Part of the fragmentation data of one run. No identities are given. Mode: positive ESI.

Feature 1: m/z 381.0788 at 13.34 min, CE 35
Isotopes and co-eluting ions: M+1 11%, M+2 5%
200.992(100), 201.985(3),
219.050(94)

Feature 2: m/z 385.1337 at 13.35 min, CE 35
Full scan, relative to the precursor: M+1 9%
128.962(4), 146.980(7),
156.898(5), 192.999(100),
203.995(3), 295.089(3),
325.113(11), 366.311(4),
367.249(5)

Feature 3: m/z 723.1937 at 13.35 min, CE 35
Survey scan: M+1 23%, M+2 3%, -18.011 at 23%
241.151(14), 308.695(95),
472.037(31), 514.065(49),
532.036(78), 550.084(100),
664.845(27), 678.292(24)

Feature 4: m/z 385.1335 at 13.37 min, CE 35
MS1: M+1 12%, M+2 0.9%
128.931(4), 139.029(3),
146.933(11), 156.888(10),
192.946(100), 294.993(2),
325.085(6), 366.155(5),
367.174(3)

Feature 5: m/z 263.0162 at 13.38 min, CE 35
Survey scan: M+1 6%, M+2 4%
83.957(21), 129.027(31),
130.062(50), 147.056(100),
199.126(9), 207.039(6),
209.076(26), 227.124(55),
244.144(10), 245.103(67)

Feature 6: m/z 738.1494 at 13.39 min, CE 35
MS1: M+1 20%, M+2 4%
291.014(45), 395.284(45),
485.705(54), 486.311(54),
515.019(35), 532.104(30),
540.112(30), 575.044(55),
575.886(100), 592.371(58)

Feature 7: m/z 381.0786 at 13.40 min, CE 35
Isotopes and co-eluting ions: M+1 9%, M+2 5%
201.030(98), 219.033(100),
345.563(2)

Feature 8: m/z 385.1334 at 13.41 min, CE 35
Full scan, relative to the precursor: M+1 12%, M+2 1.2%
128.954(4), 139.031(2),
146.965(8), 156.931(6),
192.948(100), 325.105(2),
366.232(3)

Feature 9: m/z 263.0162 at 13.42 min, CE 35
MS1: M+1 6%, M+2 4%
83.941(12), 128.947(27),
130.066(41), 147.013(100),
165.121(7), 209.087(27),
217.054(17), 227.111(66),
228.171(11), 245.062(100)

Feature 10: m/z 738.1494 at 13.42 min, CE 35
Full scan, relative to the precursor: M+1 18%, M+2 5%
454.861(36), 456.066(39),
549.279(58), 575.145(44),
649.694(36), 720.089(100)

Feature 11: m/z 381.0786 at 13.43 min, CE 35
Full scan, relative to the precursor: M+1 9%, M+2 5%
200.991(100), 219.058(96),
363.244(3)

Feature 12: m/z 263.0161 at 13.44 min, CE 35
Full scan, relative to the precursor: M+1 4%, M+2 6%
84.004(12), 128.953(23),
129.965(42), 147.060(72),
182.013(5), 208.976(25),
217.010(29), 227.111(48),
228.098(9), 245.116(100)

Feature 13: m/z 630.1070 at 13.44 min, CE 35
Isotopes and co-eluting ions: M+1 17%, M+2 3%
394.180(100), 438.021(67),
585.280(2), 611.803(4)

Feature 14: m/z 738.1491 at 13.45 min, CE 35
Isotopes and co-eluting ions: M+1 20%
276.049(69), 395.077(100),
413.354(26), 557.346(50),
566.647(50), 575.958(59)

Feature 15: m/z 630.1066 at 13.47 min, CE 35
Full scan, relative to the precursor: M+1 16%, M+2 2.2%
348.140(3), 394.152(100),
437.999(70)

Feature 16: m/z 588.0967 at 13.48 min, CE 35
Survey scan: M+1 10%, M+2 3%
204.109(4), 306.094(36),
335.996(6), 366.150(8),
395.952(30), 408.132(3),
425.402(29), 426.118(100),
468.263(4), 569.086(13)

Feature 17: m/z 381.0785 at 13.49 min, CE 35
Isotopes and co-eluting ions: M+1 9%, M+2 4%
200.875(34), 201.960(24),
202.933(58), 219.101(28),
219.993(29), 220.994(42),
287.154(100), 337.123(12),
364.345(15), 365.379(8)

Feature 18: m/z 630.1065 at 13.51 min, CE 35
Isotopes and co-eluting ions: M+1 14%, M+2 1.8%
394.133(100), 438.043(77)

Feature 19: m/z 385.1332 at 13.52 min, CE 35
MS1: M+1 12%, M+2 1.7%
193.068(50), 194.024(100),
204.074(82), 207.056(8),
224.081(18), 278.108(7),
289.848(24), 296.043(11),
303.266(22), 368.318(18)

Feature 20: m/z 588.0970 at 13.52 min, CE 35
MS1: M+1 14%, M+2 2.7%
204.030(4), 275.888(7),
306.064(28), 336.059(5),
366.124(7), 394.906(3),
395.940(23), 425.992(100),
544.120(4), 569.290(5)

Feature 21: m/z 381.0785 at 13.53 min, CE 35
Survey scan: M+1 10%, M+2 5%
201.013(43), 201.998(42),
202.962(100), 219.044(40),
220.048(51), 221.042(71),
287.157(99), 337.229(44),
364.284(16), 365.300(8)

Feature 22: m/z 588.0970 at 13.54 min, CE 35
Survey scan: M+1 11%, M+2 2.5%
276.117(9), 306.160(36),
336.171(9), 366.247(15),
381.310(7), 395.274(15),
396.095(32), 425.344(27),
426.021(100), 569.216(9)

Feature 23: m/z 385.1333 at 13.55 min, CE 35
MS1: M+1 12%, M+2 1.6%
193.007(100), 194.070(65),
204.048(70), 274.053(21),
290.178(16), 303.256(17),
304.690(13), 326.005(26),
340.094(15), 368.238(28)

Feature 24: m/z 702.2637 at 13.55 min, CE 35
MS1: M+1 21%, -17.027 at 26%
466.318(100), 525.933(58),
539.965(41)

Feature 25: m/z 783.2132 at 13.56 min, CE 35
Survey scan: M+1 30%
532.769(100), 620.952(46)

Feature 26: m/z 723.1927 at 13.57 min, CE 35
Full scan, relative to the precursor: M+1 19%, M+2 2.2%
540.477(56), 553.557(100),
593.033(59), 675.763(47)

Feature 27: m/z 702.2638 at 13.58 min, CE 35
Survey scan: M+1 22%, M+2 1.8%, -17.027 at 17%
521.826(42), 529.276(100),
570.266(53), 684.006(42)

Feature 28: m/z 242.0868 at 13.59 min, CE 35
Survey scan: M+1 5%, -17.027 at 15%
151.990(7), 153.858(7),
160.989(7), 188.890(39),
195.936(19), 198.032(21),
209.935(9), 224.060(100),
225.028(14), 233.068(9)

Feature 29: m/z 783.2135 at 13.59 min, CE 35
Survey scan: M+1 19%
259.079(32), 617.136(26),
620.774(100)

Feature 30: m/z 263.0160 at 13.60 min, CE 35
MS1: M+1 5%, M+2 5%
101.903(6), 130.076(6),
147.037(39), 203.062(18),
215.983(8), 217.144(37),
222.143(6), 227.180(26),
245.058(100), 245.975(30)

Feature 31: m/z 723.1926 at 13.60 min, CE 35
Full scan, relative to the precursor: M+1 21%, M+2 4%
286.817(28), 465.383(100),
554.378(21), 592.776(32),
634.413(28), 664.909(45)

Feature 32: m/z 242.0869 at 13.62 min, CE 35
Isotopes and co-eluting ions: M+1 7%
97.012(12), 131.054(11),
141.946(11), 153.939(11),
162.969(8), 196.153(12),
204.064(9), 206.940(18),
223.990(100), 225.090(22)

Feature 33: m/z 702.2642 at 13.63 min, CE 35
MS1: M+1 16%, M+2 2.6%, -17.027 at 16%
521.371(42), 524.744(100),
547.528(81), 610.553(71)

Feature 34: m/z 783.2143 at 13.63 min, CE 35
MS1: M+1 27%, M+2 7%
441.328(82), 605.927(100),
631.244(94), 660.005(52)

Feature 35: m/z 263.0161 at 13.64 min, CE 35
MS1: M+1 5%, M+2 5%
130.109(11), 148.028(8),
185.215(6), 217.066(22),
218.053(19), 227.935(16),
245.185(100), 246.131(19)

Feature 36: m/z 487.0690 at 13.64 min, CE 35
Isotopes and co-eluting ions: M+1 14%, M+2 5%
218.751(41), 260.185(62),
286.258(22), 330.678(35),
357.128(76), 440.167(20),
441.280(100), 468.152(30),
469.213(42)

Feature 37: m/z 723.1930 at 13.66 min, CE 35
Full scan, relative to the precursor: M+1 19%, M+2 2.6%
358.232(100), 400.793(39),
480.039(55), 512.976(34),
559.958(75), 602.532(42),
619.040(52), 705.159(39)

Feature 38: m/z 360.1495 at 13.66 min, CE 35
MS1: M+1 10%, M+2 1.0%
162.902(4), 198.139(6),
273.146(14), 289.066(5),
306.879(7), 322.916(5),
324.198(15), 324.930(60),
341.657(15), 342.892(100)

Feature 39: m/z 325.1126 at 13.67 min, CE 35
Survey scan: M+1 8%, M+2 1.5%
144.943(3), 162.906(4),
212.031(3), 268.155(100),
269.234(19), 271.081(4),
288.819(11), 307.053(3)

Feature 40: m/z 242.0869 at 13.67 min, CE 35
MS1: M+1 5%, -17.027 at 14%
96.869(6), 131.089(8),
139.077(7), 169.854(8),
196.043(13), 205.068(37),
218.782(20), 224.076(100),
225.029(44), 226.963(9)

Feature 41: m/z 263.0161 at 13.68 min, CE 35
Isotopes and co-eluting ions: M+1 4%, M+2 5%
83.982(8), 130.037(10),
146.999(16), 205.057(8),
217.916(55), 227.188(10),
228.068(24), 245.052(100),
246.172(71), 255.226(12)

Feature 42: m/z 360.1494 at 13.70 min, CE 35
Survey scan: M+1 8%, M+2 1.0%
163.034(6), 180.096(9),
198.151(6), 273.153(17),
300.120(4), 307.080(14),
324.239(12), 324.994(100),
341.314(7), 342.730(79)

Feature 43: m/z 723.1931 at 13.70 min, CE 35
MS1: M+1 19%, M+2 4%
380.174(39), 460.992(26),
531.493(26), 541.877(100),
688.901(44)

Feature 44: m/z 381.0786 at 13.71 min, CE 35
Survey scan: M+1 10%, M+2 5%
184.219(4), 195.110(3),
200.886(100), 202.025(65),
219.051(85), 219.981(75),
297.816(4), 338.368(9),
349.960(4), 364.063(15)

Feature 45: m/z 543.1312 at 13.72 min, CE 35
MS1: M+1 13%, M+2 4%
363.148(20), 370.096(2),
371.122(4), 372.246(3),
381.224(100), 525.335(2)

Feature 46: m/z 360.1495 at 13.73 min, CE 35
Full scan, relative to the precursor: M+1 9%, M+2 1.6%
198.049(7), 227.148(3),
276.943(5), 288.980(16),
306.753(7), 324.204(7),
324.897(70), 341.277(8),
342.128(16), 342.905(100)

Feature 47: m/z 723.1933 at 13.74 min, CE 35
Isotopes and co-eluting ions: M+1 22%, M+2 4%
397.270(88), 514.048(53),
558.049(100), 651.154(42)

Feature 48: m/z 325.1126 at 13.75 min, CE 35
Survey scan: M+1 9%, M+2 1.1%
162.980(2), 212.133(3),
268.147(100), 269.231(19),
288.889(6), 307.027(3)

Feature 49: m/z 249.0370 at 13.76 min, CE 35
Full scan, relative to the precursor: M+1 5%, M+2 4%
98.092(5), 114.924(16),
116.000(12), 173.054(21),
188.138(4), 189.089(4),
213.079(17), 230.200(100),
231.113(88), 232.114(15)

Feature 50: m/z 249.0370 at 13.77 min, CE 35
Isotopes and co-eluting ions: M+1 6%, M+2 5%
115.147(23), 173.115(28),
176.188(12), 185.188(10),
188.012(9), 212.162(19),
213.155(10), 230.047(57),
231.024(100), 231.979(29)

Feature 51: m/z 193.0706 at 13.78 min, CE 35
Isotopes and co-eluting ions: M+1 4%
86.966(9), 94.961(2),
100.943(4), 128.972(39),
138.995(4), 156.940(100),
174.995(34), 184.015(3)

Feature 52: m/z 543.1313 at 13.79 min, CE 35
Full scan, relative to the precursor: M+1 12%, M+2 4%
363.144(11), 381.146(100)

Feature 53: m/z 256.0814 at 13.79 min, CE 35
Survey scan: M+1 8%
123.904(100)

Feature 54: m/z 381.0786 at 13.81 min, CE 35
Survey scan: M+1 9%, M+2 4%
201.027(93), 219.005(100),
362.124(3), 363.219(7)

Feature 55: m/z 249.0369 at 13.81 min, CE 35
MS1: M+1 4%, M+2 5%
115.042(14), 120.028(7),
148.098(6), 173.064(26),
183.138(7), 189.013(8),
213.089(15), 230.007(21),
231.120(100), 240.170(11)

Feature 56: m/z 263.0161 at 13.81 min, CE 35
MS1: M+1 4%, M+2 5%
123.022(8), 135.936(9),
136.844(6), 146.854(13),
185.062(16), 206.942(6),
217.187(23), 226.886(44),
227.846(8), 245.149(100)

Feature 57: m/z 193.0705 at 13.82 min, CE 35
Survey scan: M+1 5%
86.972(3), 129.004(13),
146.812(100), 156.942(14),
164.844(7), 174.942(9)

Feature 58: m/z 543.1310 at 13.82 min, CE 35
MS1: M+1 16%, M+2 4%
363.186(4), 381.092(100)

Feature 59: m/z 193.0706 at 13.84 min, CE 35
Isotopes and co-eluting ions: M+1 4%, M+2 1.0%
86.967(20), 100.902(10),
128.893(72), 144.096(4),
156.876(100), 164.009(14),
164.829(46), 174.074(12),
175.043(58), 184.044(4)

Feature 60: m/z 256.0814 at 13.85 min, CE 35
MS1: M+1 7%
123.902(100), 238.061(2)

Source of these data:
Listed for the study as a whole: Petroselinum crispum, blank sample
Mass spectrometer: LTQ-FT (Thermo Fisher Scientific)
Sample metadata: cultivar: Paramount; tissue: shoot; treatment: cultivation shelf grown, 34S labeled; organism: Petroselinum crispum
Study: LC-MS analysis of parsley
Repository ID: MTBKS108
